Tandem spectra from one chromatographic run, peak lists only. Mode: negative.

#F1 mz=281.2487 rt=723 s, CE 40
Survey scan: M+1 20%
215.8050 <1%>
281.2484 <100%>

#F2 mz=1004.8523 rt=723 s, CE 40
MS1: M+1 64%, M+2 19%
69.8158 <14%>
95.8447 <17%>
131.8824 <16%>
172.3222 <19%>
301.8004 <31%>
944.7896 <100%>

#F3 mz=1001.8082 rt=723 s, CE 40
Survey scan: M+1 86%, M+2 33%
687.4879 <8%>
941.7859 <100%>

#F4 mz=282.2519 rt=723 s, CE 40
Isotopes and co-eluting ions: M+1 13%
87.1098 <2%>
118.9393 <2%>
282.2518 <100%>

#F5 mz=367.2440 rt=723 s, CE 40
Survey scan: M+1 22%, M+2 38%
61.9872 <86%>
96.9588 <70%>
215.2678 <64%>
251.7290 <71%>
301.8040 <100%>

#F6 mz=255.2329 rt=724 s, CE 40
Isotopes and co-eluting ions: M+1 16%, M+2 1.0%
255.2327 <100%>

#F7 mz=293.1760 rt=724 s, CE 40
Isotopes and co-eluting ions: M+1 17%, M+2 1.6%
71.0125 <7%>
79.9560 <9%>
96.9589 <41%>
136.0880 <14%>
177.0914 <5%>
192.1151 <18%>
193.1588 <35%>
205.1228 <7%>
220.1465 <45%>
221.1542 <100%>
236.1051 <68%>
249.1861 <13%>
293.1772 <62%>

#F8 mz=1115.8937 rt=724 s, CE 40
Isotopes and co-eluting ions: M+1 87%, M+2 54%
301.8064 <6%>
801.5768 <4%>
1025.8184 <7%>
1055.8715 <100%>

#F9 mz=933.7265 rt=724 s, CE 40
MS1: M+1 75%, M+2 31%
83.0737 <9%>
89.9180 <8%>
260.0267 <8%>
301.7832 <13%>
741.6088 <100%>
764.5235 <9%>
845.0833 <9%>
873.7130 <40%>

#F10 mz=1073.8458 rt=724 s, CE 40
301.7922 <4%>
759.5326 <10%>
941.7876 <24%>
997.7919 <21%>
1013.8250 <100%>

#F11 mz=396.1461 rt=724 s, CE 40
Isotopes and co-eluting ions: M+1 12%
55.0140 <4%>
61.9871 <21%>
109.0598 <4%>
183.0107 <23%>
311.1688 <100%>
396.1459 <12%>

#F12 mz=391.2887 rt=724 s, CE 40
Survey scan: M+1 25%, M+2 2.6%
59.0126 <100%>

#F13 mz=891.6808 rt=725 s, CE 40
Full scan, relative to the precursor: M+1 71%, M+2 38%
223.0401 <17%>
301.7833 <91%>
699.5632 <100%>
741.6071 <58%>
831.6600 <64%>
854.4026 <17%>
885.2962 <20%>

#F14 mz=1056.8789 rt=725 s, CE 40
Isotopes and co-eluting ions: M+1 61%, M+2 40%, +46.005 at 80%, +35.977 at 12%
79.9542 <4%>
301.7820 <5%>
493.9077 <5%>
539.0003 <4%>
748.5004 <4%>
1013.8206 <4%>
1026.8242 <7%>
1056.8759 <100%>

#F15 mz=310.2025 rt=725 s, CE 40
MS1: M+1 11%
61.9877 <7%>
94.8688 <5%>
96.9591 <18%>
98.0236 <100%>
109.0172 <5%>
109.1396 <5%>
206.8007 <5%>
248.2040 <11%>
266.2136 <15%>
301.7976 <7%>

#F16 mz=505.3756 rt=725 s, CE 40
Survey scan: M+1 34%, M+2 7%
59.0125 <100%>
445.3528 <8%>

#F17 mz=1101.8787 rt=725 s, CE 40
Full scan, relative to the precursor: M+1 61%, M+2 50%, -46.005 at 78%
112.9260 <7%>
301.7894 <13%>
466.0710 <7%>
694.0836 <7%>
761.1542 <7%>
924.2335 <6%>
947.9510 <7%>
952.2991 <7%>
1025.8273 <8%>
1041.8627 <9%>
1055.8761 <100%>
1058.8647 <8%>

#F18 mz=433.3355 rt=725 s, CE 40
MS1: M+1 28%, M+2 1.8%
59.0125 <100%>
301.7841 <8%>

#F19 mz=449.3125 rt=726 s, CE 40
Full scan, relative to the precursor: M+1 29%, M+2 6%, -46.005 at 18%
58.9982 <67%>
215.8418 <76%>
301.8062 <100%>
361.1061 <85%>

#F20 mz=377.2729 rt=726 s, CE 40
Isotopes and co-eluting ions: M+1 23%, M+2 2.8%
62.6014 <57%>
64.6673 <48%>
78.2034 <49%>
98.0045 <67%>
167.2483 <60%>
301.7898 <100%>

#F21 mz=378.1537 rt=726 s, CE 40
52.9150 <10%>
61.9871 <100%>
72.0205 <10%>
220.1467 <37%>
221.1548 <46%>
236.1052 <41%>
239.0686 <13%>
293.1782 <40%>
301.7996 <20%>
315.9133 <12%>
378.1541 <66%>

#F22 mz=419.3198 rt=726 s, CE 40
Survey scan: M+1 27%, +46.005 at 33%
56.9284 <13%>
59.0126 <100%>
301.7770 <65%>
301.8184 <22%>
352.1302 <13%>
364.1736 <12%>

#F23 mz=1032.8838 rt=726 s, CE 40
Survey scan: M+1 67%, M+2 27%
218.8547 <18%>
257.3083 <18%>
294.9753 <19%>
301.7866 <100%>
444.2915 <22%>
506.4458 <19%>
942.7887 <22%>

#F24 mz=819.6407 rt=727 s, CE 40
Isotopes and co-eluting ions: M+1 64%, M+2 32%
73.0248 <8%>
301.7872 <19%>
609.5114 <12%>
627.5220 <100%>
759.6196 <65%>
794.2327 <10%>

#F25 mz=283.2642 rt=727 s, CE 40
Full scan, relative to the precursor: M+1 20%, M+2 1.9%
283.1880 <1%>
283.2260 <1%>
283.2641 <100%>

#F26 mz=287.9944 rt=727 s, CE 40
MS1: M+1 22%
59.0125 <100%>
158.9382 <4%>
203.9724 <8%>
227.9725 <6%>

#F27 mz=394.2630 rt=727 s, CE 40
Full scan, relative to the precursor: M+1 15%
59.0124 <65%>
61.9870 <100%>
148.9461 <12%>
180.0705 <11%>
226.9518 <12%>
301.7975 <27%>
309.1739 <21%>
312.1712 <23%>

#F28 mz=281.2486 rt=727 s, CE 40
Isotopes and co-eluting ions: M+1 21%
200.0579 <1%>
281.2486 <100%>

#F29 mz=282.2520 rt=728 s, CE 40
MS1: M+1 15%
63.9328 <2%>
96.9587 <2%>
97.9022 <1%>
224.8282 <2%>
282.2521 <100%>

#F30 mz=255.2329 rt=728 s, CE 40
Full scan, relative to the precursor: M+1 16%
253.2197 <1%>
255.2329 <100%>

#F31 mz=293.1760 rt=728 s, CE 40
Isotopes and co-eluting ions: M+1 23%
71.0126 <7%>
79.9563 <8%>
96.9589 <36%>
136.0881 <16%>
177.0914 <7%>
192.1152 <20%>
193.1590 <39%>
205.1229 <7%>
220.1465 <52%>
221.1542 <100%>
236.1050 <79%>
249.1841 <13%>
293.1773 <66%>

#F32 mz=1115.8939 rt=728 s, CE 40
1025.8239 <6%>
1055.8718 <100%>

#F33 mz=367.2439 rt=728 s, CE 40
61.9870 <87%>
78.9189 <59%>
80.9381 <60%>
176.0188 <62%>
180.9184 <60%>
189.9493 <52%>
226.7803 <62%>
301.7870 <100%>

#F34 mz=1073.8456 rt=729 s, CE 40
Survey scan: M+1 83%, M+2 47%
759.5247 <10%>
941.7797 <15%>
997.7923 <20%>
1013.8245 <100%>

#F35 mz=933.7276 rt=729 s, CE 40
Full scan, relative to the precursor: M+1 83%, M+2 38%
168.0329 <7%>
301.7996 <9%>
609.8947 <8%>
741.6066 <100%>
873.7016 <29%>

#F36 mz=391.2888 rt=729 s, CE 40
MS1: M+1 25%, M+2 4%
59.0125 <100%>
301.7811 <6%>

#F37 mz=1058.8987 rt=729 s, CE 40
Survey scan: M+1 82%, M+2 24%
96.0826 <19%>
99.9996 <21%>
135.0063 <20%>
171.7941 <20%>
195.0203 <17%>
241.8893 <19%>
301.7835 <100%>
502.8561 <18%>
509.9722 <19%>
1028.8308 <31%>

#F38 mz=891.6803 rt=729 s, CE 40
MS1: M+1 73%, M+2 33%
142.0706 <14%>
301.7751 <19%>
301.8061 <26%>
363.0439 <17%>
699.5609 <100%>
741.6072 <76%>
831.6540 <51%>

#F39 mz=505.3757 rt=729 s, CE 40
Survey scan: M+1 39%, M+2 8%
59.0125 <100%>
445.3538 <7%>

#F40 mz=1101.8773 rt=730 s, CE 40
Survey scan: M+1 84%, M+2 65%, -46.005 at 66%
101.0877 <5%>
301.7982 <11%>
747.7946 <6%>
865.8987 <6%>
1022.5273 <6%>
1025.8315 <7%>
1041.8418 <12%>
1055.8722 <100%>

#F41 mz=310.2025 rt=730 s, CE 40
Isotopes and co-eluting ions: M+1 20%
58.0099 <5%>
96.9590 <23%>
98.0237 <100%>
149.8972 <5%>
248.2026 <9%>
266.2125 <24%>
294.0705 <5%>
296.2517 <5%>
301.7947 <11%>

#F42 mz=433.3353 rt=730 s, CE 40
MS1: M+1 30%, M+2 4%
59.0125 <100%>

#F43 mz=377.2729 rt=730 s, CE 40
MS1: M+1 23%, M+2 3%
63.0511 <44%>
76.0331 <46%>
301.7785 <100%>
345.7915 <50%>

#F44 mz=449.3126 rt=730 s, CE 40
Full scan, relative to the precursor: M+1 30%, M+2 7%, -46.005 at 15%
50.0596 <89%>
203.7578 <97%>
226.0292 <100%>
293.9191 <90%>
301.7810 <98%>

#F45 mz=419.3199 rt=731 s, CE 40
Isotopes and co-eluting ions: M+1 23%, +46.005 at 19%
59.0126 <100%>
61.9867 <13%>
301.7706 <49%>
301.8124 <37%>

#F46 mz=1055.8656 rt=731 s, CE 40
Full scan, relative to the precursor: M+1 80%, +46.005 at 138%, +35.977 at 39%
152.0271 <2%>
376.2744 <2%>
700.7708 <2%>
801.5715 <2%>
923.7716 <3%>
1025.8247 <8%>
1055.8710 <100%>

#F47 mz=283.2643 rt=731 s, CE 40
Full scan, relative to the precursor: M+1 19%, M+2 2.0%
283.2642 <100%>
283.3379 <1%>

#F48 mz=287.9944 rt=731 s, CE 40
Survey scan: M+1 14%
59.0126 <100%>
158.9382 <6%>
203.9727 <7%>
227.9723 <6%>

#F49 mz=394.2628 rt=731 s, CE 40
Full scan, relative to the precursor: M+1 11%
59.0127 <49%>
61.9871 <100%>
96.9590 <25%>
301.8003 <59%>
309.1768 <28%>
312.1738 <17%>
347.2577 <13%>

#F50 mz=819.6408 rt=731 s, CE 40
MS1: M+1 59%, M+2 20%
61.9872 <12%>
95.0207 <11%>
210.7686 <12%>
226.9589 <13%>
294.2977 <13%>
301.8092 <19%>
627.5227 <100%>
759.6167 <45%>

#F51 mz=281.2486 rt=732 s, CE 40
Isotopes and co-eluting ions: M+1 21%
215.8062 <1%>
281.2485 <100%>

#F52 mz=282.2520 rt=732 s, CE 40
96.9588 <2%>
226.8053 <2%>
282.2520 <100%>

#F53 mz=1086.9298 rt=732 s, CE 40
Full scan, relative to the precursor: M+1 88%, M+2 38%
88.9716 <73%>
196.8885 <78%>
301.8040 <100%>
334.6774 <93%>
616.8920 <85%>
908.3612 <88%>
930.8857 <91%>

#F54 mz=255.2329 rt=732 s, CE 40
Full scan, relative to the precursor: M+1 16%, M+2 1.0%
183.9790 <1%>
255.2326 <100%>

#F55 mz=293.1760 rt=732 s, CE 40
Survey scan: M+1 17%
71.0127 <7%>
79.9562 <8%>
96.9590 <34%>
136.0885 <15%>
177.0917 <6%>
192.1147 <20%>
193.1591 <34%>
205.1224 <7%>
220.1465 <53%>
221.1543 <100%>
236.1050 <67%>
249.1850 <14%>
293.1773 <57%>

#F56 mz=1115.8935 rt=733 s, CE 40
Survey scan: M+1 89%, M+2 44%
301.7873 <5%>
1025.8230 <8%>
1055.8724 <100%>

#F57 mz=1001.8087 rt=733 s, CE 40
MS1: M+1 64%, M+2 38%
105.0332 <4%>
301.7793 <7%>
452.9065 <5%>
487.3196 <5%>
687.4887 <9%>
923.7832 <6%>
941.7838 <100%>

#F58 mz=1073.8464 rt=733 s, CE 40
759.5308 <8%>
941.7795 <6%>
997.7940 <23%>
1013.8255 <100%>
1015.8017 <4%>

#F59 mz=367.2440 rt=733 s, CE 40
61.9870 <93%>
96.9588 <63%>
184.0820 <76%>
301.7934 <100%>
328.9942 <63%>

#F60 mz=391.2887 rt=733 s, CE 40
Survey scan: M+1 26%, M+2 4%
59.0126 <100%>
301.8064 <4%>

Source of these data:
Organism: Homo sapiens
Mass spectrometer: Thermo Q Exactive HF hybrid Orbitrap
Preparation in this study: Cells washed in PBS, scraped, extracted in ice-cold methanol with internal lipid standards; HILIC metabolomics and lipidomics on Q Exactive HF, positive and negative mode separately, full MS-ddMS2.
Treatment: mock infection (DMEM only)
Strain: A549
Time: 4 days
Material: A549 cells
Study: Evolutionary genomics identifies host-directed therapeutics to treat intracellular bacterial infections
